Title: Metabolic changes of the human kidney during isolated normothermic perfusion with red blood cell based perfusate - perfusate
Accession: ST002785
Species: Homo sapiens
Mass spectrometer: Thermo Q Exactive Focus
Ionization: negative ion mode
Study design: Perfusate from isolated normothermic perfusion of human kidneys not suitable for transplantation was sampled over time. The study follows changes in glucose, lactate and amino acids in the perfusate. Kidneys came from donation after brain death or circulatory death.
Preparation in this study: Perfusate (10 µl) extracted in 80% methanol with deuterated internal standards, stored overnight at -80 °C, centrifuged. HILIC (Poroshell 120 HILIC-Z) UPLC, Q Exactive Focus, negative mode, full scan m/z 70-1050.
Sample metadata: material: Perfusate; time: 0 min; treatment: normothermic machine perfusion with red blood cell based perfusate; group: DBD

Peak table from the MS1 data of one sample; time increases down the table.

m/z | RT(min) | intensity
118.999 | 14.88 | 4.7e4
159.077 | 14.89 | 3.5e4
76.970 | 14.90 | 5.6e4
175.017 | 14.91 | 1.8e5
96.977 | 14.92 | 7.4e4
156.893 | 14.92 | 3.2e4
175.019 | 14.95 | 2.0e5
84.009 | 14.95 | 4.0e4
78.958 | 14.96 | 2.1e5
125.900 | 14.96 | 3.7e4
90.028 | 14.97 | 5.9e4
78.959 | 14.98 | 1.3e5
125.900 | 15.00 | 3.5e4
103.040 | 15.02 | 1.4e5
174.892 | 15.03 | 1.8e5
175.023 | 15.03 | 3.6e4
196.903 | 15.03 | 2.8e4
76.970 | 15.04 | 6.0e4
84.009 | 15.04 | 4.7e4
174.899 | 15.05 | 6.8e4
159.077 | 15.05 | 3.0e4
228.009 | 15.05 | 2.8e4
98.967 | 15.06 | 4.5e4
191.055 | 15.06 | 2.9e4
140.986 | 15.07 | 7.7e4
196.903 | 15.07 | 3.3e4
125.900 | 15.07 | 3.1e4
78.958 | 15.10 | 1.9e5
175.017 | 15.12 | 1.9e5
174.899 | 15.12 | 5.6e4
119.070 | 15.12 | 5.3e4
78.958 | 15.13 | 1.9e5
125.900 | 15.13 | 3.1e4
115.007 | 15.14 | 2.2e5
583.974 | 15.14 | 5.3e4
76.970 | 15.16 | 6.6e4
96.977 | 15.18 | 8.4e4
136.991 | 15.20 | 6.6e4
125.900 | 15.21 | 3.3e4
174.893 | 15.23 | 1.8e5
118.999 | 15.23 | 4.8e4
78.958 | 15.26 | 1.9e5
196.903 | 15.31 | 3.0e4
76.970 | 15.32 | 5.8e4
175.019 | 15.34 | 1.7e5
78.959 | 15.34 | 1.2e5
162.982 | 15.34 | 7.3e4
78.958 | 15.35 | 1.9e5
174.906 | 15.35 | 4.3e4
175.023 | 15.35 | 3.2e4
196.903 | 15.36 | 3.1e4
174.893 | 15.37 | 1.6e5
76.970 | 15.43 | 6.4e4
78.958 | 15.45 | 1.9e5
196.903 | 15.46 | 3.1e4
159.077 | 15.46 | 3.0e4
76.970 | 15.49 | 6.2e4
156.894 | 15.50 | 3.2e4
174.893 | 15.51 | 1.6e5
78.959 | 15.52 | 1.2e5
175.006 | 15.53 | 3.7e4
174.907 | 15.53 | 3.1e4
175.019 | 15.54 | 1.8e5
638.005 | 15.54 | 7.3e4
119.070 | 15.55 | 5.4e4
125.900 | 15.55 | 3.4e4
90.027 | 15.55 | 4.9e4
196.903 | 15.56 | 3.1e4
174.895 | 15.57 | 1.8e5
119.001 | 15.57 | 5.2e4
85.029 | 15.59 | 5.1e4
196.903 | 15.60 | 3.4e4
92.034 | 15.62 | 2.5e5
174.908 | 15.62 | 3.0e4
76.970 | 15.62 | 6.1e4
125.900 | 15.62 | 3.2e4
183.004 | 15.63 | 3.0e4
117.056 | 15.65 | 4.0e4
115.007 | 15.67 | 2.1e5
76.970 | 15.67 | 5.9e4
159.077 | 15.68 | 3.2e4
78.959 | 15.68 | 1.2e5
358.906 | 15.68 | 5.7e4
185.154 | 15.70 | 3.3e4
174.893 | 15.70 | 1.6e5
78.958 | 15.71 | 1.7e5
76.970 | 15.71 | 5.7e4
145.050 | 15.71 | 3.4e4
136.991 | 15.73 | 6.3e4
120.035 | 15.75 | 1.7e5
159.077 | 15.75 | 2.9e4
125.900 | 15.77 | 3.8e4
174.907 | 15.78 | 3.6e4
115.007 | 15.79 | 2.1e5
196.903 | 15.79 | 4.2e4
156.895 | 15.80 | 2.9e4
78.958 | 15.82 | 1.6e5
78.959 | 15.83 | 1.1e5
272.882 | 15.85 | 3.2e4
98.967 | 15.85 | 4.5e4
